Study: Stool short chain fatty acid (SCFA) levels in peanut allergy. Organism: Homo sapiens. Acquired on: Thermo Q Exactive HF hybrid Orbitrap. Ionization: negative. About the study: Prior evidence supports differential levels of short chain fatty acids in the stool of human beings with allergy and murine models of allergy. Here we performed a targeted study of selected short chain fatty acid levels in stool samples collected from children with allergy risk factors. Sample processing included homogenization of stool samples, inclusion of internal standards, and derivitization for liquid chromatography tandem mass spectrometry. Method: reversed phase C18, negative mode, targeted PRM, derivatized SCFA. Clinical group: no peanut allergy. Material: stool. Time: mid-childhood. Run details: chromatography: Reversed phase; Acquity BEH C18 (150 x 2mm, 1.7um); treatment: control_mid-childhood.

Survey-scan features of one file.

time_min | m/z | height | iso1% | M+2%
4.40 | 259.910 | 6.7e3 | - | -
4.40 | 171.027 | 6.3e3 | - | -
4.40 | 277.937 | 5.9e3 | - | -
4.40 | 235.962 | 5.7e3 | - | -
4.41 | 190.921 | 9.1e3 | - | -
4.41 | 174.828 | 8.9e3 | - | -
4.41 | 174.914 | 8.8e3 | - | -
4.41 | 363.870 | 7.8e3 | - | -
4.41 | 341.089 | 7.4e3 | - | -
4.41 | 202.997 | 6.6e3 | - | -
4.41 | 262.855 | 5.9e3 | - | -
4.41 | 167.055 | 5.7e3 | - | -
4.41 | 304.917 | 2.0e4 | - | -
4.41 | 216.869 | 1.6e4 | - | -
4.41 | 319.888 | 8.5e3 | - | -
4.41 | 327.844 | 7.5e3 | - | -
4.42 | 180.861 | 6.3e3 | - | -
4.42 | 201.802 | 2.3e4 | - | -
4.42 | 320.904 | 9.9e3 | - | -
4.42 | 255.919 | 5.8e3 | - | -
4.43 | 193.815 | 1.2e4 | - | -
4.43 | 273.924 | 1.1e4 | - | -
4.43 | 382.839 | 5.8e3 | - | -
4.43 | 174.828 | 7.7e3 | - | -
4.43 | 211.914 | 7.1e3 | - | -
4.43 | 159.886 | 5.9e3 | - | -
4.44 | 341.906 | 1.0e4 | - | -
4.44 | 197.043 | 8.3e3 | - | -
4.44 | 245.161 | 7.4e3 | - | -
4.44 | 254.892 | 6.1e3 | - | -
4.44 | 375.844 | 6.1e3 | - | -
4.45 | 330.839 | 1.1e4 | - | -
4.45 | 372.905 | 7.3e3 | - | -
4.45 | 266.924 | 6.9e3 | - | -
4.45 | 219.008 | 6.5e3 | - | -
4.45 | 273.885 | 6.5e3 | - | -
4.45 | 162.933 | 6.1e3 | - | -
4.45 | 267.953 | 7.5e3 | - | -
4.45 | 369.862 | 7.3e3 | - | -
4.45 | 288.937 | 5.8e3 | - | -
4.46 | 269.926 | 1.4e4 | - | -
4.46 | 191.930 | 8.4e3 | - | -
4.46 | 266.873 | 7.4e3 | - | -
4.46 | 154.897 | 6.0e3 | - | -
4.46 | 346.802 | 1.1e4 | - | -
4.46 | 354.858 | 9.2e3 | - | -
4.46 | 233.913 | 7.0e3 | - | -
4.46 | 176.817 | 6.8e3 | - | -
4.46 | 287.776 | 6.4e3 | - | -
4.47 | 232.915 | 2.1e4 | - | -
4.47 | 295.105 | 1.2e4 | - | -
4.47 | 195.927 | 8.3e3 | - | -
4.47 | 157.930 | 7.4e3 | - | -
4.47 | 285.927 | 6.7e3 | - | -
4.47 | 214.048 | 6.8e3 | - | -
4.47 | 177.940 | 6.6e3 | - | -
4.47 | 161.925 | 5.7e3 | - | -
4.48 | 283.947 | 2.2e4 | - | -
4.48 | 359.853 | 8.2e3 | - | -
4.48 | 205.892 | 7.0e3 | - | -
4.48 | 236.858 | 6.8e3 | - | -
4.48 | 308.875 | 8.0e3 | - | -
4.48 | 202.997 | 6.6e3 | - | -
4.48 | 154.014 | 6.4e3 | - | -
4.48 | 248.919 | 6.1e3 | - | -
4.48 | 227.967 | 6.0e3 | - | -
4.48 | 351.901 | 5.9e3 | - | -
4.49 | 286.913 | 1.7e4 | - | -
4.49 | 353.858 | 1.4e4 | - | -
4.49 | 354.836 | 8.0e3 | - | -
4.49 | 208.825 | 7.4e3 | - | -
4.49 | 366.870 | 6.9e3 | - | -
4.49 | 314.851 | 2.4e4 | - | -
4.49 | 218.866 | 9.7e3 | - | -
4.49 | 355.856 | 6.4e3 | - | -
4.49 | 492.806 | 6.3e3 | - | -
4.49 | 198.922 | 1.0e4 | - | -
4.49 | 229.901 | 6.7e3 | - | -
4.50 | 187.894 | 1.1e4 | - | -
4.50 | 363.870 | 8.5e3 | - | -
4.50 | 180.861 | 6.8e3 | - | -
4.50 | 222.983 | 6.7e3 | - | -
4.50 | 173.996 | 5.8e3 | - | -
4.50 | 173.081 | 5.7e3 | - | -
4.50 | 225.008 | 1.2e4 | - | -
4.50 | 208.840 | 1.0e4 | - | -
4.50 | 174.828 | 8.5e3 | - | -
4.50 | 188.951 | 7.8e3 | - | -
4.50 | 445.832 | 7.0e3 | - | -
4.50 | 162.933 | 5.9e3 | - | -
4.50 | 197.056 | 5.5e3 | - | -
4.51 | 289.024 | 1.7e4 | - | -
4.51 | 324.883 | 6.6e3 | - | -
4.51 | 289.890 | 6.2e3 | - | -
4.51 | 333.930 | 5.9e3 | - | -
4.51 | 306.859 | 7.1e3 | - | -
4.51 | 191.018 | 6.7e3 | - | -
4.51 | 228.964 | 6.5e3 | - | -
4.51 | 239.129 | 5.7e3 | - | -
4.51 | 200.998 | 5.6e3 | - | -
4.51 | 150.916 | 5.6e3 | - | -
4.52 | 353.856 | 1.1e4 | - | -
4.52 | 320.100 | 8.2e3 | - | -
4.52 | 230.914 | 8.0e3 | - | -
4.52 | 170.082 | 7.9e3 | - | -
4.52 | 259.882 | 7.8e3 | - | -
4.52 | 185.006 | 7.6e3 | - | -
4.52 | 228.897 | 7.5e3 | - | -
4.52 | 279.074 | 2.0e4 | - | -
4.52 | 325.079 | 9.9e3 | - | -
4.52 | 276.922 | 7.1e3 | - | -
4.52 | 210.834 | 7.1e3 | - | -
4.52 | 344.979 | 6.3e3 | - | -
4.52 | 239.897 | 6.2e3 | - | -
4.52 | 339.909 | 2.3e4 | - | -
4.52 | 318.875 | 8.8e3 | - | -
4.52 | 181.838 | 8.1e3 | - | -
4.52 | 268.869 | 7.0e3 | - | -
4.52 | 261.920 | 6.2e3 | - | -
4.52 | 172.871 | 6.2e3 | - | -
4.52 | 492.806 | 5.8e3 | - | -
4.52 | 188.907 | 5.6e3 | - | -
4.53 | 159.066 | 1.0e4 | - | -
4.53 | 261.880 | 7.2e3 | - | -
4.53 | 199.936 | 5.9e3 | - | -
4.53 | 168.990 | 5.6e3 | - | -
4.53 | 259.897 | 9.8e3 | - | -
4.53 | 308.998 | 9.0e3 | - | -
4.53 | 174.828 | 6.9e3 | - | -
4.53 | 155.873 | 6.1e3 | - | -
4.54 | 298.940 | 6.7e3 | - | -
4.54 | 257.847 | 7.5e3 | - | -
4.55 | 333.898 | 8.5e3 | - | -
4.55 | 230.914 | 7.7e3 | - | -
4.55 | 285.001 | 7.4e3 | - | -
4.55 | 363.870 | 7.0e3 | - | -
4.55 | 327.860 | 6.4e3 | - | -
4.55 | 243.878 | 6.1e3 | - | -
4.55 | 203.879 | 5.9e3 | - | -
4.55 | 191.931 | 7.4e3 | - | -
4.55 | 248.980 | 6.1e3 | - | -
4.56 | 278.854 | 7.3e3 | - | -
4.56 | 229.901 | 6.0e3 | - | -
4.56 | 390.875 | 5.8e3 | - | -
4.56 | 176.817 | 6.6e3 | - | -
4.57 | 191.019 | 7.9e3 | - | -
4.57 | 308.875 | 7.2e3 | - | -
4.57 | 174.929 | 7.0e3 | - | -
4.57 | 293.061 | 1.8e4 | - | -
4.57 | 161.849 | 1.5e4 | - | -
4.57 | 311.875 | 6.0e3 | - | -
4.57 | 207.783 | 5.8e3 | - | -
4.58 | 433.872 | 1.4e4 | - | -
4.58 | 254.892 | 6.6e3 | - | -
4.58 | 197.043 | 6.5e3 | - | -
4.58 | 227.901 | 9.2e3 | - | -
4.58 | 264.889 | 8.3e3 | - | -
4.58 | 359.853 | 7.7e3 | - | -
4.58 | 445.832 | 6.2e3 | - | -
4.58 | 174.828 | 6.0e3 | - | -
4.59 | 175.116 | 1.1e4 | - | -
4.59 | 188.907 | 6.2e3 | - | -
4.59 | 292.069 | 2.6e4 | - | -
4.59 | 255.882 | 6.4e3 | - | -
4.59 | 198.895 | 6.2e3 | - | -
4.60 | 283.954 | 1.2e4 | - | -
4.60 | 258.819 | 7.9e3 | - | -
4.60 | 259.883 | 7.6e3 | - | -
4.60 | 411.855 | 7.2e3 | - | -
4.60 | 416.847 | 7.2e3 | - | -
4.60 | 191.930 | 6.9e3 | - | -
4.60 | 256.822 | 6.9e3 | - | -
4.60 | 157.930 | 6.8e3 | - | -
4.60 | 210.834 | 6.7e3 | - | -
4.60 | 470.253 | 9.8e3 | - | -
4.60 | 332.933 | 8.8e3 | - | -
4.60 | 446.767 | 8.0e3 | - | -
4.60 | 261.920 | 7.0e3 | - | -
4.60 | 375.844 | 6.8e3 | - | -
4.61 | 310.116 | 1.8e4 | - | -
4.61 | 191.867 | 7.3e3 | - | -
4.61 | 253.827 | 7.1e3 | - | -
4.61 | 372.905 | 6.4e3 | - | -
4.61 | 169.050 | 5.9e3 | - | -
4.61 | 207.879 | 1.1e4 | - | -
4.61 | 191.019 | 9.3e3 | - | -
4.61 | 334.881 | 6.0e3 | - | -
4.61 | 492.806 | 5.9e3 | - | -
4.61 | 333.930 | 5.6e3 | - | -
4.62 | 373.116 | 1.1e4 | - | -
4.62 | 174.929 | 8.3e3 | - | -
4.62 | 276.880 | 7.2e3 | - | -
4.62 | 228.909 | 7.1e3 | - | -
4.62 | 297.846 | 7.0e3 | - | -
4.62 | 336.891 | 6.5e3 | - | -
4.62 | 198.922 | 1.1e4 | - | -
4.62 | 299.016 | 8.1e3 | - | -
4.62 | 173.944 | 6.8e3 | - | -
4.62 | 174.828 | 6.3e3 | - | -
4.62 | 172.867 | 6.2e3 | - | -
4.62 | 298.940 | 6.1e3 | - | -
4.62 | 248.980 | 5.8e3 | - | -
4.63 | 240.911 | 8.9e3 | - | -
4.63 | 211.918 | 7.9e3 | - | -
4.63 | 202.997 | 7.6e3 | - | -
4.63 | 221.004 | 8.4e3 | - | -
4.63 | 194.905 | 6.9e3 | - | -
4.63 | 210.983 | 6.2e3 | - | -
4.64 | 353.857 | 1.5e4 | - | -
4.64 | 174.997 | 8.8e3 | - | -
4.64 | 185.027 | 8.5e3 | - | -
4.64 | 273.924 | 7.5e3 | - | -
4.64 | 228.898 | 7.4e3 | - | -
4.64 | 354.836 | 7.0e3 | - | -
4.64 | 254.990 | 6.7e3 | - | -
4.64 | 308.875 | 6.4e3 | - | -
4.64 | 187.038 | 5.5e3 | - | -
4.64 | 177.129 | 1.7e4 | - | -
4.64 | 266.873 | 5.7e3 | - | -
4.65 | 225.846 | 8.5e3 | - | -
4.65 | 255.919 | 7.3e3 | - | -
4.65 | 273.885 | 6.9e3 | - | -
4.65 | 307.917 | 7.9e3 | - | -
4.65 | 268.869 | 5.6e3 | - | -
4.66 | 229.901 | 6.4e3 | - | -
4.66 | 351.901 | 6.3e3 | - | -
4.66 | 247.886 | 6.3e3 | - | -
4.66 | 219.008 | 5.6e3 | - | -
4.66 | 240.903 | 7.3e3 | - | -
4.66 | 277.937 | 7.1e3 | - | -
4.66 | 287.089 | 6.6e3 | - | -
4.66 | 166.907 | 6.1e3 | - | -
4.66 | 191.019 | 6.0e3 | - | -
4.66 | 257.006 | 6.0e3 | - | -
4.67 | 323.901 | 8.5e3 | - | -
4.67 | 327.860 | 7.6e3 | - | -
4.67 | 187.097 | 5.6e3 | - | -
4.67 | 169.050 | 5.5e3 | - | -
4.67 | 342.095 | 1.2e4 | - | -
4.67 | 429.860 | 6.7e3 | - | -
4.68 | 248.919 | 6.4e3 | - | -
4.68 | 200.998 | 6.3e3 | - | -
4.68 | 239.129 | 6.0e3 | - | -
4.68 | 150.916 | 5.6e3 | - | -
4.68 | 353.857 | 1.1e4 | - | -
4.68 | 363.870 | 6.6e3 | - | -
4.68 | 447.809 | 5.5e3 | - | -
4.69 | 317.007 | 7.0e3 | - | -
4.69 | 173.996 | 6.1e3 | - | -
4.69 | 305.918 | 1.2e4 | - | -
4.69 | 200.919 | 8.2e3 | - | -
4.69 | 156.925 | 7.3e3 | - | -
4.69 | 267.953 | 6.7e3 | - | -
4.69 | 259.910 | 6.3e3 | - | -
4.69 | 383.857 | 6.3e3 | - | -
4.69 | 258.819 | 7.5e3 | - | -
4.69 | 458.004 | 7.4e3 | - | -
4.69 | 191.930 | 7.4e3 | - | -
4.69 | 248.900 | 7.1e3 | - | -
4.69 | 306.859 | 6.0e3 | - | -
4.69 | 411.855 | 5.7e3 | - | -
4.69 | 197.076 | 5.7e3 | - | -
4.70 | 434.979 | 2.2e4 | - | -
4.70 | 397.005 | 1.9e4 | - | -
4.70 | 292.069 | 7.4e3 | - | -
4.70 | 209.929 | 6.8e3 | - | -
4.70 | 395.008 | 2.1e4 | - | -
4.70 | 311.875 | 7.3e3 | - | -
4.70 | 340.860 | 6.4e3 | - | -
4.70 | 220.950 | 6.4e3 | - | -
4.70 | 425.132 | 6.3e3 | - | -
4.70 | 460.001 | 5.9e3 | - | -
4.71 | 239.123 | 2.0e4 | - | -
4.71 | 245.161 | 1.4e4 | - | -
4.71 | 399.002 | 7.8e3 | - | -
4.71 | 300.066 | 2.5e4 | - | -
4.71 | 194.905 | 6.8e3 | - | -
4.71 | 252.884 | 6.4e3 | - | -
4.71 | 375.863 | 6.2e3 | - | -
4.72 | 254.098 | 2.5e4 | - | -
4.72 | 180.148 | 8.6e3 | - | -
4.72 | 329.126 | 6.8e3 | - | -
4.73 | 252.996 | 6.9e3 | - | -
4.73 | 191.930 | 6.3e3 | - | -
4.73 | 203.056 | 8.9e3 | - | -
4.73 | 206.988 | 8.1e3 | - | -
4.73 | 219.008 | 7.5e3 | - | -
4.73 | 319.888 | 6.8e3 | - | -
4.73 | 372.904 | 6.2e3 | - | -
4.74 | 228.994 | 8.4e3 | - | -
4.74 | 230.914 | 7.1e3 | - | -
4.74 | 278.854 | 6.9e3 | - | -
4.74 | 261.880 | 6.5e3 | - | -
4.74 | 355.894 | 6.1e3 | - | -
4.74 | 246.029 | 6.0e3 | - | -
4.74 | 427.148 | 1.8e4 | - | -
4.74 | 182.988 | 8.8e3 | - | -
4.74 | 155.873 | 6.5e3 | - | -
4.74 | 200.919 | 6.1e3 | - | -
4.75 | 360.051 | 1.1e4 | - | -
4.75 | 253.827 | 8.3e3 | - | -
4.75 | 172.831 | 7.6e3 | - | -
4.75 | 191.019 | 6.9e3 | - | -
4.76 | 418.847 | 8.7e3 | - | -
4.76 | 342.844 | 8.0e3 | - | -
4.76 | 228.897 | 6.2e3 | - | -
4.76 | 187.038 | 6.1e3 | - | -
4.77 | 298.940 | 7.2e3 | - | -
4.77 | 355.856 | 6.3e3 | - | -
4.77 | 377.858 | 5.8e3 | - | -
4.77 | 354.836 | 5.6e3 | - | -
4.77 | 227.967 | 6.4e3 | - | -
4.78 | 233.122 | 1.8e4 | - | -
4.78 | 259.883 | 5.8e3 | - | -
4.78 | 191.931 | 7.9e3 | - | -
4.78 | 253.904 | 6.3e3 | - | -
4.78 | 301.805 | 6.2e3 | - | -
4.78 | 276.880 | 5.8e3 | - | -
4.79 | 353.857 | 1.2e4 | - | -
4.79 | 318.875 | 7.4e3 | - | -
4.79 | 164.835 | 6.9e3 | - | -
4.79 | 200.933 | 5.5e3 | - | -
4.80 | 273.017 | 1.3e4 | - | -
4.80 | 291.008 | 1.2e4 | - | -
4.80 | 174.914 | 8.7e3 | - | -
4.80 | 492.806 | 7.9e3 | - | -
4.80 | 161.045 | 7.1e3 | - | -
4.80 | 308.875 | 6.8e3 | - | -
4.80 | 205.787 | 6.2e3 | - | -
4.80 | 153.016 | 5.9e3 | - | -
4.80 | 199.936 | 6.9e3 | - | -
4.80 | 327.844 | 5.7e3 | - | -
4.81 | 285.927 | 6.1e3 | - | -
4.81 | 353.858 | 1.3e4 | - | -
4.81 | 197.076 | 6.4e3 | - | -
4.81 | 210.834 | 6.3e3 | - | -
4.81 | 181.011 | 6.2e3 | - | -
4.81 | 259.910 | 5.6e3 | - | -
4.81 | 445.832 | 5.5e3 | - | -
4.82 | 191.019 | 7.8e3 | - | -
4.82 | 252.884 | 7.4e3 | - | -
4.82 | 252.995 | 6.9e3 | - | -
4.82 | 174.828 | 9.0e3 | - | -
4.82 | 369.906 | 8.2e3 | - | -
4.82 | 341.906 | 7.8e3 | - | -
4.82 | 369.862 | 7.5e3 | - | -
4.82 | 195.927 | 7.4e3 | - | -
4.82 | 266.924 | 6.2e3 | - | -
4.82 | 393.850 | 5.9e3 | - | -
4.82 | 288.937 | 5.7e3 | - | -
4.82 | 340.860 | 5.7e3 | - | -
4.82 | 154.898 | 5.5e3 | - | -
4.83 | 268.058 | 2.0e4 | - | -
4.83 | 159.886 | 7.0e3 | - | -
4.83 | 323.901 | 6.5e3 | - | -
4.83 | 355.856 | 5.9e3 | - | -
4.83 | 342.095 | 9.7e3 | - | -
4.83 | 359.853 | 7.1e3 | - | -
4.83 | 214.048 | 6.4e3 | - | -
4.83 | 276.922 | 6.1e3 | - | -
4.83 | 217.013 | 6.0e3 | - | -
4.83 | 168.980 | 6.3e3 | - | -
4.83 | 343.894 | 6.2e3 | - | -
4.84 | 159.938 | 8.3e3 | - | -
4.84 | 174.828 | 6.4e3 | - | -
4.84 | 351.901 | 6.3e3 | - | -
4.84 | 261.920 | 6.0e3 | - | -
4.84 | 242.887 | 6.4e3 | - | -
4.84 | 411.855 | 6.1e3 | - | -
4.84 | 214.859 | 5.6e3 | - | -
4.85 | 254.892 | 7.2e3 | - | -
4.85 | 211.918 | 6.1e3 | - | -
4.86 | 315.110 | 1.0e4 | - | -
4.86 | 222.911 | 5.8e3 | - | -
4.86 | 191.929 | 5.6e3 | - | -
4.86 | 152.978 | 5.5e3 | - | -
4.86 | 207.783 | 5.5e3 | - | -
4.86 | 273.885 | 6.2e3 | - | -
4.87 | 265.887 | 1.4e4 | - | -
4.87 | 222.899 | 6.6e3 | - | -
4.87 | 239.129 | 6.0e3 | - | -
4.87 | 238.870 | 5.7e3 | - | -
4.87 | 240.903 | 6.6e3 | - | -
4.88 | 209.066 | 8.4e3 | - | -
4.88 | 355.894 | 8.0e3 | - | -
4.88 | 296.089 | 7.3e3 | - | -
4.88 | 256.822 | 7.2e3 | - | -
4.88 | 174.828 | 7.1e3 | - | -
4.88 | 222.983 | 9.6e3 | - | -
4.88 | 200.890 | 7.1e3 | - | -
4.88 | 191.931 | 6.8e3 | - | -
4.88 | 182.988 | 6.1e3 | - | -
4.89 | 268.869 | 5.8e3 | - | -
4.89 | 276.922 | 5.7e3 | - | -
4.89 | 248.919 | 7.6e3 | - | -
4.89 | 228.909 | 6.4e3 | - | -
4.89 | 182.977 | 5.9e3 | - | -
4.90 | 174.828 | 7.0e3 | - | -
4.90 | 214.048 | 6.0e3 | - | -
4.90 | 202.997 | 6.0e3 | - | -
